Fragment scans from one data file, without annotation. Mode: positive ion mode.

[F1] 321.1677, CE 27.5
55.055,1; 67.048,1; 67.055,1; 80.949,2; 81.071,2; 83.086,1; 91.055,1; 93.867,1; 95.086,2; 104.993,1; 105.070,1; 107.086,2; 109.102,3; 121.102,1; 123.118,1; 132.044,1; 321.167,100

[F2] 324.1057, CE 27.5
85.029,1; 85.066,1; 127.076,2; 145.086,1; 162.055,2; 179.034,1; 324.106,100

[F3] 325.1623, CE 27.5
69.034,1; 69.071,1; 81.070,1; 163.039,1; 273.846,1; 325.162,100

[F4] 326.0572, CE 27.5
98.985,49; 119.019,5; 174.992,8; 177.010,10; 219.020,20; 220.021,6; 236.001,4; 241.990,5; 243.020,13; 244.021,4; 260.001,16; 261.000,7; 261.030,100; 262.032,25; 263.030,4; 278.012,8; 284.001,40; 284.998,19; 302.012,52; 303.008,21; 303.048,4; 303.054,4

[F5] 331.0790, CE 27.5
98.976,40; 107.083,8; 171.938,7; 191.974,8; 211.028,12; 219.018,16; 229.039,27; 237.029,12; 296.172,8; 331.078,100

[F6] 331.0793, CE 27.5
63.921,7; 165.821,7; 182.800,7; 214.044,8; 331.079,100

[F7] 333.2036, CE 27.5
88.076,1; 98.985,2; 242.249,1; 315.193,1; 333.203,100

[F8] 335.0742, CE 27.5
62.999,2; 67.073,3; 112.023,3; 284.993,3; 335.074,100

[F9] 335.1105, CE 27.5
56.966,5; 85.029,4; 98.976,14; 102.969,5; 116.987,5; 137.059,5; 138.063,5; 173.067,4; 173.079,5; 219.018,4; 233.032,5; 270.918,4; 274.974,4; 292.985,4; 335.115,100

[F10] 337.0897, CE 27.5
70.047,2; 70.051,2; 163.946,1; 190.201,1; 238.103,1; 266.029,1; 300.948,1; 337.090,100

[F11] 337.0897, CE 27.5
70.047,2; 70.051,2; 163.946,1; 190.201,1; 238.103,1; 266.029,1; 300.948,1; 337.090,100

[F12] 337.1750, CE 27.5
67.055,1; 81.071,1; 95.086,1; 107.086,1; 119.086,1; 337.175,100

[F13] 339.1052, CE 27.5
70.039,1; 70.043,1; 98.976,2; 100.045,1; 116.986,1; 119.049,1; 147.044,6; 177.052,1; 185.043,1; 274.976,3; 292.986,1; 339.105,100

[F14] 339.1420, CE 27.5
69.034,1; 81.034,1; 98.976,1; 124.077,1; 145.029,1; 177.055,1; 177.089,1; 205.098,3; 274.976,1; 321.144,1; 339.142,100

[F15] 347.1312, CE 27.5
69.702,1; 185.079,1; 347.131,100

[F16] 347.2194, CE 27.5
56.050,2; 57.071,3; 70.066,4; 78.915,1; 88.076,8; 104.993,2; 135.081,5; 142.866,1; 193.050,1; 249.145,2; 265.141,1; 267.974,1; 284.295,4; 285.298,3; 298.311,3; 299.315,3; 304.338,1; 324.022,1; 347.219,100

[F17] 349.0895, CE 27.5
80.898,3; 105.878,3; 142.855,3; 234.289,3; 296.287,3; 298.685,3; 349.090,100

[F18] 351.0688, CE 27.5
84.081,1; 171.102,2; 190.087,1; 199.838,1; 213.101,2; 231.112,2; 275.763,1; 300.953,1; 301.117,2; 319.129,5; 333.146,2; 351.068,100

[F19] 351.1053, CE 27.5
182.081,1; 335.896,1; 351.105,100

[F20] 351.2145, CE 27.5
69.160,2; 333.204,1; 351.214,100

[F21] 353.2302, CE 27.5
70.509,1; 179.837,1; 353.230,100

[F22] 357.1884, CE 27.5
67.055,1; 69.071,1; 79.055,1; 81.071,2; 93.070,1; 95.086,1; 105.071,1; 107.086,1; 109.102,1; 119.085,1; 121.102,1; 123.117,1; 149.132,1; 195.137,1; 243.102,1; 303.233,1; 321.244,1; 339.251,1; 357.188,100

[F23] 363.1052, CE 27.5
70.943,5; 84.894,3; 110.880,3; 295.241,4; 363.105,100

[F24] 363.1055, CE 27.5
68.977,3; 74.947,3; 87.006,3; 101.109,3; 179.189,3; 363.105,100

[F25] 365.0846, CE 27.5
185.042,27; 203.053,50; 284.690,3; 352.407,3; 365.088,100

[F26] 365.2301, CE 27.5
64.978,1; 67.055,1; 81.071,1; 123.081,1; 205.083,1; 205.941,1; 217.115,1; 248.083,1; 249.148,1; 267.158,1; 275.070,1; 289.085,1; 291.101,1; 295.148,1; 303.065,2; 321.111,1; 335.090,1; 347.221,1; 358.395,1; 365.230,100

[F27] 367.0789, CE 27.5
56.966,3; 85.030,4; 89.023,3; 107.086,3; 108.045,3; 128.086,3; 136.006,3; 151.039,5; 158.119,4; 168.065,5; 182.081,4; 223.028,3; 367.079,100

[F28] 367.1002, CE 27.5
69.893,5; 211.772,2; 268.983,11; 367.101,100

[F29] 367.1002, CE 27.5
56.966,4; 59.017,4; 74.000,3; 84.099,4; 94.930,5; 128.986,4; 130.086,4; 136.941,3; 141.865,3; 203.053,4; 205.057,4; 224.941,4; 232.922,8; 268.982,70; 367.102,100

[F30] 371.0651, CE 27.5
56.966,26; 84.960,9; 98.976,100; 110.976,49; 112.991,7; 116.986,26; 128.986,31; 143.002,10; 146.996,9; 152.986,12; 158.996,8; 161.012,5; 170.996,14; 189.007,5; 201.007,9; 219.018,79; 237.028,100; 255.038,4; 263.022,5; 329.054,31; 347.065,12; 371.064,63

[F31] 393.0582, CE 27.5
55.061,16; 124.131,17; 245.049,24; 393.058,100

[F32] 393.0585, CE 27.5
70.941,9; 70.945,11; 110.066,9; 149.024,11; 150.093,8; 203.114,16; 211.804,7; 226.065,8; 393.059,100

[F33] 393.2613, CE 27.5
376.259,1; 393.261,100

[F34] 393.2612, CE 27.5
57.071,15; 58.074,3; 62.053,1; 67.055,1; 81.071,1; 83.086,1; 93.071,1; 95.086,1; 109.102,1; 142.999,1; 149.060,1; 207.114,1; 208.116,2; 225.143,1; 308.196,2; 309.200,9; 375.247,8; 376.257,2; 393.261,100

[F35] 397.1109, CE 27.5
194.059,1; 397.110,100

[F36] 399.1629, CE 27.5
237.110,100; 238.113,4; 399.160,65

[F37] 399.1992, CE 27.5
57.071,1; 67.055,1; 71.050,1; 81.071,1; 93.071,1; 95.086,1; 119.086,1; 121.102,1; 123.118,1; 129.055,1; 133.101,1; 219.175,1; 237.111,1; 237.148,2; 237.186,1; 274.976,1; 399.199,100

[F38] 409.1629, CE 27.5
69.373,2; 409.162,100

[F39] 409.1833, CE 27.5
69.441,1; 247.130,3; 409.183,100

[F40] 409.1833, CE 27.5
409.183,100

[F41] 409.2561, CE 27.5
295.151,1; 309.166,1; 367.146,1; 409.256,100

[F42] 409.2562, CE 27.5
67.055,1; 109.050,1; 153.016,1; 207.158,1; 295.152,1; 309.167,1; 409.256,100

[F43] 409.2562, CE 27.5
57.001,1; 67.055,1; 69.939,2; 69.943,2; 81.070,1; 109.101,1; 209.086,1; 214.119,2; 226.830,1; 259.819,1; 276.900,1; 285.102,1; 295.153,2; 297.740,1; 309.169,1; 350.170,2; 409.256,100

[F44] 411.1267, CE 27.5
157.048,1; 161.029,1; 270.023,1; 276.011,1; 291.036,1; 294.023,1; 309.046,2; 316.165,1; 339.057,1; 411.126,100

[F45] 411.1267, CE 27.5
157.048,1; 161.029,1; 270.023,1; 276.011,1; 291.036,1; 294.023,1; 309.046,2; 316.165,1; 339.057,1; 411.126,100

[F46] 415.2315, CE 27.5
67.055,4; 69.071,6; 81.071,4; 85.029,4; 93.070,4; 95.086,4; 105.070,4; 107.086,7; 109.101,5; 119.086,6; 133.101,6; 147.117,4; 161.096,7; 167.106,4; 175.148,4; 179.107,4; 189.163,5; 217.158,6; 235.169,8; 253.180,7; 274.974,4; 415.228,100

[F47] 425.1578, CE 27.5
59.981,2; 61.027,1; 121.102,2; 425.158,100

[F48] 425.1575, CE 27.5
81.071,78; 84.026,61; 85.029,78; 97.065,56; 105.070,83; 127.038,56; 229.144,100; 379.936,61

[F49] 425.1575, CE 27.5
67.055,1; 81.071,1; 83.050,1; 108.089,1; 135.081,1; 135.117,1; 154.841,1; 184.128,1; 363.216,1; 407.242,2; 425.158,100

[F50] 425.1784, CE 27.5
69.415,1; 69.420,2; 245.115,1; 425.180,100

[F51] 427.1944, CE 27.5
150.078,79; 153.018,9; 171.029,2; 247.131,4; 295.115,16; 427.195,100

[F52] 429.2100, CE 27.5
81.071,1; 84.081,1; 105.071,1; 147.113,1; 267.156,1; 429.209,100

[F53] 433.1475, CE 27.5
92.099,1; 98.033,1; 175.037,7; 287.111,1; 301.367,1; 323.920,1; 384.895,1; 433.147,100

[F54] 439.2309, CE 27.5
203.054,1; 439.231,100

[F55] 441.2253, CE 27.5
55.055,4; 67.055,4; 95.086,4; 107.086,4; 155.085,3; 159.081,4; 179.139,3; 215.143,4; 223.073,7; 371.004,3; 407.219,100; 408.220,4; 426.205,4

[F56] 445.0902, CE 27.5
67.055,5; 69.071,5; 73.048,3; 81.071,3; 91.059,5; 93.071,3; 98.976,4; 109.029,3; 109.102,8; 145.101,3; 167.056,4; 247.170,4; 275.059,4; 355.035,5; 359.028,6; 445.090,100

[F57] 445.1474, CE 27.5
70.969,2; 79.055,2; 84.960,2; 91.058,2; 98.976,2; 105.070,2; 107.049,4; 162.054,2; 163.058,2; 167.056,2; 190.049,2; 191.053,2; 241.075,4; 255.090,3; 259.083,2; 283.084,4; 301.095,2; 325.092,3; 343.104,2; 359.025,2; 427.257,2; 445.144,100

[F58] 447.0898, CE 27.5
69.901,1; 127.039,1; 153.019,1; 155.022,1; 157.029,1; 185.042,1; 231.029,1; 259.023,2; 277.035,3; 285.039,1; 303.013,1; 444.011,1; 447.090,100

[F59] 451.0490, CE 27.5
160.155,1; 164.872,1; 345.813,1; 381.736,1; 433.038,1; 451.049,100

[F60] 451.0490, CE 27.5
57.922,1; 94.930,1; 268.984,1; 451.049,100

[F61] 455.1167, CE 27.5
94.930,1; 96.928,1; 112.896,15; 134.874,1; 181.959,1; 216.134,1; 234.265,1; 248.897,1; 250.895,2; 455.116,100

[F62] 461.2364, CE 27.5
67.055,1; 79.055,1; 81.071,1; 91.055,1; 93.070,1; 95.086,1; 105.070,1; 281.175,1; 315.178,1; 461.236,100

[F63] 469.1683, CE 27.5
85.029,1; 139.039,1; 153.018,2; 154.022,1; 155.023,1; 163.039,1; 176.071,1; 272.025,1; 323.109,3; 469.169,100

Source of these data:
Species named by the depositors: Bergenia purpurascens
MS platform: Q Exactive
Data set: Reference metabolome of Bergenia purpurascens, several tissues, redundant spectra removed
